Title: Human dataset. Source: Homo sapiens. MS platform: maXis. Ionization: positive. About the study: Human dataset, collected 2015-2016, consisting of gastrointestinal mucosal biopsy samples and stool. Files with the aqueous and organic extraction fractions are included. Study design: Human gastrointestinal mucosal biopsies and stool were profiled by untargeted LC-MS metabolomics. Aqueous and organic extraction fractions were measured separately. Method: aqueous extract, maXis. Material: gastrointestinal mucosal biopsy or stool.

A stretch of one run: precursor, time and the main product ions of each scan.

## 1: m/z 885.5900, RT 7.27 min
{"masses": [110.071, 120.081, 129.102, 130.061, 136.076, 159.089, 197.122, 199.175, 201.090, 203.086, 213.086, 221.127, 227.104, 240.137, 270.179, 311.170, 391.169, 427.179, 460.243, 493.227, 697.300, 709.080],
 "heights": [31, 54, 100, 39, 74, 89, 32, 34, 32, 38, 36, 31, 33, 33, 36, 44, 40, 34, 31, 35, 32, 33]}

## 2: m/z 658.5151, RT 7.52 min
{"masses": [136.076, 167.090, 226.119, 245.136, 270.128, 283.153, 341.249, 354.187, 384.832, 399.243, 416.932, 464.820, 478.430, 528.213, 557.804, 581.554, 602.034, 614.174, 616.173, 617.175, 618.182, 655.351],
 "heights": [15, 11, 11, 11, 11, 12, 11, 11, 11, 11, 11, 11, 11, 11, 12, 13, 14, 13, 100, 71, 18, 14]}

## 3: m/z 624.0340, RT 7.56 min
{"masses": [393.969, 455.985, 475.994, 477.989, 540.004, 558.015, 622.029],
 "heights": [4, 3, 3, 6, 15, 5, 100]}

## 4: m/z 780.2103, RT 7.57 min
{"masses": [110.072, 113.066, 120.083, 129.102, 130.063, 136.075, 141.060, 159.092, 183.079, 183.150, 185.087, 215.142, 217.077, 240.133, 285.129, 313.154, 359.150, 371.196, 494.275, 505.340, 634.343, 714.321],
 "heights": [23, 23, 27, 100, 28, 63, 25, 35, 22, 27, 27, 23, 22, 28, 22, 22, 27, 23, 26, 25, 24, 27]}

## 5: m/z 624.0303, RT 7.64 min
{"masses": [393.972, 455.986, 477.990, 540.006, 558.016, 622.029],
 "heights": [4, 3, 5, 14, 5, 100]}

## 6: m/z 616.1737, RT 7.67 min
{"masses": [183.108, 232.129, 243.127, 292.006, 321.215, 331.222, 395.078, 431.876, 438.756, 439.474, 458.381, 465.305, 467.020, 477.978, 490.098, 498.741, 557.160, 558.178, 559.171, 567.719, 614.181, 616.173],
 "heights": [7, 8, 7, 7, 13, 7, 7, 7, 7, 8, 7, 7, 7, 7, 8, 7, 62, 17, 9, 7, 20, 100]}

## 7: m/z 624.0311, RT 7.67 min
{"masses": [393.968, 475.993, 477.988, 540.006, 558.017, 622.029],
 "heights": [3, 5, 5, 13, 5, 100]}

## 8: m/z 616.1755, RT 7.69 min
{"masses": [112.053, 252.020, 305.831, 346.910, 347.036, 361.889, 373.801, 409.907, 444.793, 444.973, 465.181, 498.140, 516.587, 540.013, 543.148, 557.163, 558.165, 569.337, 572.134, 581.554, 614.170, 616.171],
 "heights": [7, 7, 7, 9, 7, 9, 7, 7, 7, 7, 8, 12, 7, 7, 8, 50, 31, 7, 10, 7, 8, 100]}

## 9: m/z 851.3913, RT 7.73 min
{"masses": [101.068, 104.053, 110.071, 120.080, 129.101, 136.077, 145.095, 159.091, 183.147, 195.075, 213.087, 227.103, 240.133, 249.131, 316.167, 356.228, 368.212, 437.191, 438.191, 448.214, 747.730, 751.909],
 "heights": [6, 7, 15, 15, 12, 12, 6, 13, 6, 6, 6, 8, 8, 5, 6, 5, 6, 100, 29, 6, 5, 6]}

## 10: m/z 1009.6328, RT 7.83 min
{"masses": [110.070, 120.078, 129.103, 136.076, 157.135, 172.110, 183.149, 204.132, 211.142, 217.064, 242.152, 244.094, 245.086, 315.126, 326.169, 346.177, 401.206, 429.189, 591.286, 794.401, 907.498, 937.989],
 "heights": [27, 100, 50, 45, 38, 27, 38, 43, 28, 30, 29, 36, 26, 46, 44, 37, 32, 25, 30, 28, 27, 25]}

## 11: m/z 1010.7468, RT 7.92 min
{"masses": [120.081, 129.101, 136.074, 171.113, 183.150, 204.136, 221.128, 242.153, 265.103, 276.134, 284.201, 315.129, 326.166, 388.247, 390.186, 454.229, 525.267, 591.270, 631.336, 654.358, 794.396, 795.405],
 "heights": [76, 100, 69, 31, 46, 51, 38, 40, 36, 31, 31, 44, 73, 40, 38, 35, 30, 37, 38, 29, 76, 39]}

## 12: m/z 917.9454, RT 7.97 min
{"masses": [110.072, 114.056, 120.080, 129.102, 136.075, 138.054, 171.112, 183.148, 185.128, 187.141, 244.092, 245.093, 258.110, 284.195, 315.128, 326.178, 353.180, 388.250, 398.279, 794.407, 799.394, 886.463],
 "heights": [37, 30, 100, 58, 81, 29, 50, 67, 43, 42, 44, 32, 32, 33, 39, 54, 29, 41, 36, 58, 35, 29]}

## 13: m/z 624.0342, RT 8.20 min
{"masses": [393.973, 477.989, 540.006, 558.016, 622.029],
 "heights": [4, 5, 14, 6, 100]}

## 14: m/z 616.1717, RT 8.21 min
{"masses": [97.932, 204.882, 238.073, 279.951, 280.847, 283.013, 288.074, 288.361, 290.925, 327.898, 368.369, 389.057, 410.830, 419.431, 473.884, 503.847, 547.287, 557.162, 558.165, 585.482, 614.173, 616.178],
 "heights": [7, 8, 7, 9, 7, 7, 8, 8, 7, 8, 10, 8, 7, 9, 8, 8, 8, 47, 19, 9, 9, 100]}

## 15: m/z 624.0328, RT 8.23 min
{"masses": [393.968, 475.991, 477.987, 540.004, 558.015, 622.029, 624.033],
 "heights": [3, 4, 6, 13, 5, 100, 3]}

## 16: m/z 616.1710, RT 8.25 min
{"masses": [98.072, 110.071, 129.113, 189.089, 190.875, 217.107, 221.910, 283.995, 313.247, 337.116, 366.214, 380.697, 409.037, 478.296, 492.970, 513.971, 514.133, 521.766, 557.162, 558.172, 574.282, 616.174],
 "heights": [11, 10, 11, 10, 10, 10, 11, 12, 12, 11, 10, 11, 11, 11, 12, 11, 11, 11, 32, 13, 10, 100]}

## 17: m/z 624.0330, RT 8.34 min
{"masses": [393.971, 415.971, 475.995, 477.989, 540.005, 558.017, 622.028],
 "heights": [3, 3, 3, 7, 12, 7, 100]}

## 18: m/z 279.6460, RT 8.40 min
{"masses": [104.106, 112.991, 118.919, 124.999, 136.931, 148.030, 154.940, 158.044, 162.947, 163.949, 166.063, 172.952, 180.957, 184.073, 192.954, 198.004, 198.965, 210.968, 226.015, 228.980, 240.032, 240.099],
 "heights": [36, 37, 22, 41, 59, 10, 19, 12, 54, 13, 16, 16, 28, 100, 21, 9, 29, 11, 10, 12, 17, 11]}

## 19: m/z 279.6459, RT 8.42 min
{"masses": [104.107, 112.991, 118.920, 124.999, 131.002, 135.924, 136.929, 156.889, 162.946, 171.912, 172.953, 180.955, 181.024, 181.967, 184.074, 185.080, 192.954, 198.971, 210.964, 216.975, 226.017, 240.094],
 "heights": [42, 31, 27, 16, 14, 13, 64, 12, 67, 12, 17, 37, 19, 14, 100, 11, 15, 10, 24, 12, 12, 17]}

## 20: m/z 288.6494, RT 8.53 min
{"masses": [112.992, 114.038, 118.920, 121.021, 136.931, 153.992, 154.941, 162.945, 163.134, 172.953, 176.954, 178.942, 181.032, 184.103, 192.957, 196.932, 210.968, 222.019, 228.984, 233.937, 240.101, 247.992],
 "heights": [10, 9, 28, 10, 100, 10, 52, 18, 10, 23, 16, 13, 14, 11, 44, 12, 29, 11, 20, 10, 13, 10]}

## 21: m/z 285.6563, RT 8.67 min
{"masses": [95.082, 104.106, 112.991, 118.920, 125.001, 136.931, 137.967, 154.940, 157.013, 162.945, 165.030, 172.955, 180.956, 184.072, 188.932, 192.957, 198.967, 210.965, 225.977, 228.980, 247.000, 254.999],
 "heights": [13, 41, 55, 26, 32, 75, 13, 42, 12, 45, 21, 16, 30, 100, 12, 49, 31, 32, 12, 25, 15, 13]}

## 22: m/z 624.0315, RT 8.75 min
{"masses": [393.969, 455.986, 477.988, 540.004, 558.015, 622.028, 624.029],
 "heights": [3, 3, 5, 14, 4, 100, 4]}

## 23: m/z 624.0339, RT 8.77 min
{"masses": [475.991, 477.990, 540.005, 558.016, 622.028],
 "heights": [3, 5, 13, 4, 100]}

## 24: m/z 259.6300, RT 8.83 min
{"masses": [102.925, 112.992, 118.919, 120.936, 135.058, 136.930, 146.959, 149.148, 154.941, 158.089, 161.962, 172.949, 174.948, 176.980, 178.966, 191.974, 192.957, 194.979, 210.967, 211.979, 212.998, 228.977],
 "heights": [9, 6, 39, 9, 6, 100, 7, 6, 60, 6, 10, 20, 13, 6, 6, 6, 30, 6, 20, 6, 7, 7]}

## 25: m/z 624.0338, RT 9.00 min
{"masses": [393.969, 475.992, 477.988, 540.005, 558.016, 622.029],
 "heights": [3, 4, 5, 13, 4, 100]}

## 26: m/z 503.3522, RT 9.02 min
{"masses": [133.980, 204.919, 205.984, 221.075, 240.135, 245.142, 267.053, 321.865, 322.129, 331.092, 339.291, 356.142, 362.317, 363.405, 365.292, 373.098, 393.048, 441.203, 454.707, 459.250, 460.247, 503.353],
 "heights": [7, 7, 7, 6, 7, 6, 7, 6, 6, 7, 8, 7, 7, 7, 10, 7, 6, 6, 6, 11, 11, 100]}

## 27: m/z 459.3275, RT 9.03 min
{"masses": [135.924, 138.922, 174.066, 190.949, 194.186, 206.956, 249.898, 259.885, 264.978, 281.836, 282.140, 284.864, 292.304, 294.863, 294.952, 298.837, 315.898, 326.980, 343.892, 352.175, 424.799, 459.326],
 "heights": [5, 6, 6, 6, 7, 6, 5, 6, 6, 6, 6, 6, 10, 6, 6, 7, 6, 6, 6, 5, 6, 100]}

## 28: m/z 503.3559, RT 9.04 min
{"masses": [118.081, 127.039, 164.007, 185.012, 214.998, 254.097, 262.967, 274.952, 303.982, 322.051, 332.016, 340.291, 371.025, 399.330, 413.214, 420.696, 423.132, 425.485, 435.037, 459.247, 460.245, 503.353],
 "heights": [9, 9, 9, 10, 9, 9, 9, 9, 9, 10, 9, 21, 9, 11, 9, 11, 9, 10, 12, 17, 9, 100]}

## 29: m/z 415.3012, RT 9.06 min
{"masses": [95.091, 122.971, 123.046, 133.954, 136.922, 154.929, 188.048, 190.867, 196.942, 219.203, 225.163, 272.890, 277.151, 287.119, 309.153, 314.040, 333.139, 335.904, 345.847, 351.153, 362.976, 415.302],
 "heights": [6, 7, 7, 8, 20, 6, 6, 7, 7, 7, 7, 8, 7, 7, 7, 6, 8, 7, 7, 9, 7, 100]}

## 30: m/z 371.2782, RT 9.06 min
{"masses": [201.891, 212.914, 245.934, 246.925, 255.005, 263.222, 265.961, 266.822, 271.935, 272.969, 290.010, 300.984, 303.920, 308.947, 353.950, 355.953, 367.193, 371.276],
 "heights": [7, 7, 10, 8, 9, 7, 8, 8, 8, 8, 8, 8, 7, 7, 10, 10, 8, 100]}

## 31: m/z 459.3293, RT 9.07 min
{"masses": [124.985, 136.926, 154.930, 177.110, 184.944, 211.143, 237.972, 247.184, 255.047, 258.917, 265.040, 304.791, 305.953, 333.163, 337.401, 347.155, 366.904, 372.007, 378.135, 401.948, 411.012, 459.326],
 "heights": [8, 8, 9, 8, 9, 8, 9, 8, 12, 10, 8, 9, 10, 9, 8, 9, 8, 9, 11, 9, 12, 100]}

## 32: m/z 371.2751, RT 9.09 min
{"masses": [96.995, 108.875, 123.115, 145.018, 153.844, 167.930, 189.977, 196.924, 268.075, 292.305, 309.377, 313.948, 313.983, 371.278],
 "heights": [12, 12, 11, 11, 13, 11, 11, 13, 11, 11, 14, 19, 11, 100]}

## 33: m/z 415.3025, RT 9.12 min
{"masses": [138.913, 179.947, 186.920, 210.059, 222.017, 224.953, 239.950, 246.056, 246.915, 254.065, 255.123, 277.990, 309.090, 328.847, 329.862, 332.216, 338.199, 382.821, 386.869, 397.797, 413.311, 415.301],
 "heights": [12, 13, 13, 15, 15, 13, 13, 12, 11, 11, 11, 14, 11, 13, 12, 11, 12, 11, 11, 11, 11, 100]}

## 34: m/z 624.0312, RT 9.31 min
{"masses": [393.970, 475.993, 477.988, 540.004, 558.015, 622.029],
 "heights": [3, 3, 4, 12, 4, 100]}

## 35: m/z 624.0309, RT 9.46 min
{"masses": [477.988, 540.005, 558.013, 622.028],
 "heights": [4, 13, 4, 100]}

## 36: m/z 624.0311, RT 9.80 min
{"masses": [393.970, 477.988, 540.006, 558.016, 622.029],
 "heights": [4, 5, 15, 5, 100]}

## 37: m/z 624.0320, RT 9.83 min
{"masses": [393.969, 413.975, 475.991, 477.988, 540.005, 558.016, 622.029],
 "heights": [3, 3, 3, 6, 12, 6, 100]}

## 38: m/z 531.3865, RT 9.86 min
{"masses": [168.976, 219.981, 224.984, 288.852, 305.236, 313.271, 332.978, 341.273, 344.051, 353.031, 354.738, 383.849, 412.837, 421.773, 445.842, 447.154, 475.205, 478.896, 482.334, 489.886, 507.243, 531.385],
 "heights": [10, 14, 12, 11, 12, 10, 11, 10, 10, 11, 11, 12, 10, 10, 10, 10, 11, 10, 10, 12, 11, 100]}

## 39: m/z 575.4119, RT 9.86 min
{"masses": [136.058, 206.758, 206.947, 208.985, 240.861, 340.850, 341.265, 389.414, 390.805, 410.959, 434.933, 435.332, 438.089, 449.210, 470.994, 477.186, 484.119, 533.193, 543.195, 555.231, 573.390, 575.411],
 "heights": [9, 8, 8, 9, 9, 9, 8, 9, 9, 8, 9, 7, 8, 9, 11, 8, 12, 8, 8, 8, 8, 100]}

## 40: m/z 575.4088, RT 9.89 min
{"masses": [91.050, 171.018, 240.956, 272.873, 288.067, 288.973, 329.902, 335.204, 386.842, 386.948, 406.453, 407.831, 408.063, 417.338, 453.074, 471.145, 471.893, 482.212, 489.217, 497.008, 533.731, 575.411],
 "heights": [9, 9, 8, 8, 8, 9, 8, 8, 8, 8, 10, 8, 8, 11, 8, 8, 9, 8, 8, 10, 8, 100]}

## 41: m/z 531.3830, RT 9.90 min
{"masses": [101.951, 175.007, 186.961, 196.004, 216.831, 225.001, 246.934, 253.894, 287.335, 295.851, 321.201, 327.095, 339.296, 347.715, 365.220, 393.861, 398.849, 412.910, 422.849, 430.685, 507.221, 531.385],
 "heights": [7, 9, 8, 6, 6, 6, 6, 8, 9, 6, 8, 6, 6, 8, 6, 8, 6, 7, 6, 6, 6, 100]}

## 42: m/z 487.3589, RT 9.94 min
{"masses": [150.950, 168.960, 186.962, 229.110, 231.012, 256.014, 307.975, 312.902, 319.182, 320.794, 328.898, 357.232, 374.317, 375.817, 388.841, 399.991, 408.337, 421.173, 446.263, 473.174, 475.210, 487.358],
 "heights": [7, 6, 6, 9, 7, 6, 7, 7, 6, 6, 6, 6, 7, 6, 6, 6, 8, 6, 6, 6, 6, 100]}

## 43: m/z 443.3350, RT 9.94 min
{"masses": [110.096, 168.997, 171.070, 182.982, 232.997, 253.070, 264.804, 264.846, 273.775, 277.290, 285.853, 293.781, 296.879, 300.981, 321.158, 326.912, 339.896, 357.217, 361.173, 363.872, 392.890, 443.332],
 "heights": [11, 8, 8, 7, 7, 9, 9, 8, 7, 8, 9, 9, 9, 8, 8, 8, 11, 10, 13, 10, 9, 100]}

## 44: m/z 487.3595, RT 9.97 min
{"masses": [168.956, 186.964, 233.122, 269.047, 279.874, 284.280, 289.099, 310.859, 334.866, 339.214, 348.815, 350.862, 379.177, 398.186, 401.163, 425.042, 429.200, 439.169, 440.693, 471.240, 475.206, 487.359],
 "heights": [12, 6, 6, 6, 6, 7, 6, 6, 6, 15, 7, 6, 6, 6, 7, 6, 6, 6, 6, 7, 7, 100]}

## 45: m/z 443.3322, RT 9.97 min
{"masses": [99.981, 146.109, 162.910, 167.984, 178.878, 205.065, 217.923, 242.955, 251.058, 259.067, 266.923, 286.836, 297.875, 298.015, 323.234, 324.072, 339.188, 346.354, 368.915, 375.026, 394.193, 443.331],
 "heights": [8, 8, 10, 11, 9, 9, 8, 11, 9, 10, 10, 11, 10, 9, 12, 13, 10, 11, 10, 11, 13, 100]}

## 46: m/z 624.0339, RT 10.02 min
{"masses": [393.972, 475.994, 477.987, 540.006, 558.016, 622.030],
 "heights": [5, 3, 5, 12, 4, 100]}

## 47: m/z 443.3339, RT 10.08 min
{"masses": [149.134, 178.017, 206.950, 213.035, 257.838, 264.901, 268.890, 269.011, 296.886, 301.886, 303.843, 304.072, 313.215, 321.206, 332.802, 340.953, 358.825, 364.008, 376.793, 404.133, 421.921, 443.331],
 "heights": [11, 10, 11, 10, 10, 12, 10, 10, 10, 10, 10, 11, 10, 11, 10, 12, 11, 10, 11, 10, 10, 100]}

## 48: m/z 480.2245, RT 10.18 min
{"masses": [111.069, 134.007, 155.021, 177.998, 184.993, 265.050, 280.871, 297.167, 325.075, 330.777, 336.915, 341.301, 342.745, 343.189, 344.194, 346.180, 350.388, 358.775, 387.139, 389.088, 422.162, 433.189],
 "heights": [16, 17, 13, 18, 14, 14, 16, 14, 14, 16, 14, 14, 15, 100, 43, 14, 14, 15, 14, 14, 17, 14]}

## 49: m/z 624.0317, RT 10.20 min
{"masses": [393.969, 455.986, 475.994, 477.988, 540.007, 558.017, 622.029],
 "heights": [4, 3, 3, 6, 11, 5, 100]}

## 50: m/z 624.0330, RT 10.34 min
{"masses": [477.989, 540.006, 558.016, 622.030, 624.033],
 "heights": [4, 12, 5, 100, 3]}

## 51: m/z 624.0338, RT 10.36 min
{"masses": [393.970, 413.977, 455.987, 475.995, 477.989, 540.006, 558.018, 622.030],
 "heights": [5, 4, 3, 5, 8, 15, 7, 100]}

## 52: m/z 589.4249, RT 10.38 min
{"masses": [121.065, 177.125, 262.052, 274.840, 329.765, 341.174, 359.368, 360.153, 377.207, 377.273, 384.798, 403.481, 409.899, 427.075, 443.086, 445.826, 452.884, 474.014, 478.953, 497.892, 525.213, 589.426],
 "heights": [6, 6, 7, 6, 6, 9, 8, 6, 6, 6, 9, 7, 7, 7, 8, 7, 7, 7, 7, 6, 6, 100]}

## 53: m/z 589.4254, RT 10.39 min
{"masses": [99.985, 230.918, 256.948, 266.062, 269.985, 312.096, 330.889, 340.865, 375.778, 376.898, 390.172, 410.770, 420.271, 487.669, 491.226, 504.222, 518.013, 525.573, 536.410, 554.687, 587.086, 589.426],
 "heights": [7, 7, 7, 6, 6, 6, 6, 6, 7, 7, 7, 6, 7, 7, 7, 7, 7, 7, 9, 6, 7, 100]}

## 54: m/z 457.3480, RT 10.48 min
{"masses": [98.973, 112.988, 143.086, 155.989, 191.013, 206.930, 207.910, 219.173, 237.012, 239.917, 274.094, 290.970, 295.187, 313.204, 334.851, 343.308, 344.154, 347.808, 355.665, 363.431, 399.828, 457.348],
 "heights": [9, 19, 9, 9, 9, 12, 10, 9, 11, 11, 9, 9, 15, 20, 10, 9, 11, 10, 10, 9, 9, 100]}

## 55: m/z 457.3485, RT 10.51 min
{"masses": [112.122, 112.999, 194.977, 229.945, 241.086, 254.932, 261.143, 274.916, 284.891, 295.195, 298.693, 303.885, 313.196, 319.201, 331.221, 332.219, 346.881, 352.852, 360.312, 362.987, 433.739, 457.346],
 "heights": [9, 9, 7, 8, 7, 8, 15, 8, 7, 14, 7, 9, 16, 11, 11, 9, 8, 8, 8, 11, 7, 100]}

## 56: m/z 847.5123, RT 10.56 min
{"masses": [105.065, 126.062, 157.075, 196.149, 227.101, 233.009, 378.770, 547.758, 559.931, 601.618, 613.366, 622.075, 629.835, 648.674, 683.553, 708.381, 709.473, 715.407, 745.060, 778.405, 840.106, 847.515],
 "heights": [12, 11, 11, 11, 12, 11, 11, 11, 11, 11, 12, 11, 12, 12, 11, 13, 11, 11, 13, 12, 11, 100]}

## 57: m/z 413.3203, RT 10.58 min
{"masses": [153.021, 156.892, 191.013, 226.044, 248.915, 258.939, 261.015, 267.906, 268.786, 276.909, 290.909, 291.051, 293.160, 298.345, 311.189, 331.215, 332.114, 339.221, 376.316, 377.315, 398.809, 413.321],
 "heights": [9, 8, 8, 9, 8, 8, 7, 8, 9, 9, 9, 10, 8, 10, 9, 19, 8, 9, 31, 11, 7, 100]}

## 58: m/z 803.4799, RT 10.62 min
{"masses": [120.082, 203.024, 261.173, 375.203, 440.977, 470.273, 483.988, 538.399, 593.232, 595.556, 624.377, 625.810, 630.994, 640.982, 663.344, 691.532, 695.568, 721.397, 733.787, 764.987, 790.882, 803.488],
 "heights": [8, 8, 9, 8, 8, 8, 8, 12, 8, 9, 8, 8, 9, 10, 8, 8, 8, 9, 9, 8, 9, 100]}

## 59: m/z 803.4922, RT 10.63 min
{"masses": [157.142, 159.084, 176.982, 186.126, 200.122, 204.222, 299.223, 387.257, 387.841, 498.270, 507.306, 512.966, 515.304, 517.180, 546.776, 566.733, 575.733, 635.456, 694.346, 732.656, 740.753, 803.487],
 "heights": [9, 9, 8, 9, 9, 8, 8, 9, 9, 8, 9, 9, 9, 8, 9, 10, 9, 9, 9, 8, 8, 100]}

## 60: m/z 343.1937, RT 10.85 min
{"masses": [110.973, 119.019, 135.011, 147.115, 155.016, 165.166, 166.032, 170.028, 171.034, 172.034, 177.046, 178.030, 186.047, 193.046, 211.063, 213.061, 224.070, 287.237, 305.250, 319.192, 337.203, 343.192],
 "heights": [6, 6, 5, 5, 6, 4, 6, 4, 5, 4, 5, 5, 5, 5, 8, 6, 5, 6, 8, 8, 13, 100]}

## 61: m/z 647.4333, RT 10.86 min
{"masses": [327.217, 343.194, 344.197, 345.200, 361.203, 362.207],
 "heights": [6, 100, 21, 3, 23, 5]}

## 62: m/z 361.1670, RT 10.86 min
{"masses": [131.000, 140.984, 150.981, 151.003, 156.978, 164.998, 166.996, 169.014, 171.003, 179.014, 182.998, 185.012, 191.004, 200.998, 205.017, 213.019, 223.023, 225.038, 319.192, 337.203, 338.209, 343.193],
 "heights": [35, 56, 34, 52, 35, 50, 59, 43, 38, 38, 39, 56, 34, 35, 42, 34, 42, 52, 100, 77, 48, 57]}

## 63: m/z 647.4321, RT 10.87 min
{"masses": [327.218, 328.215, 343.194, 344.197, 345.202, 361.203, 362.208, 367.198, 629.443],
 "heights": [9, 4, 100, 22, 8, 21, 6, 4, 3]}
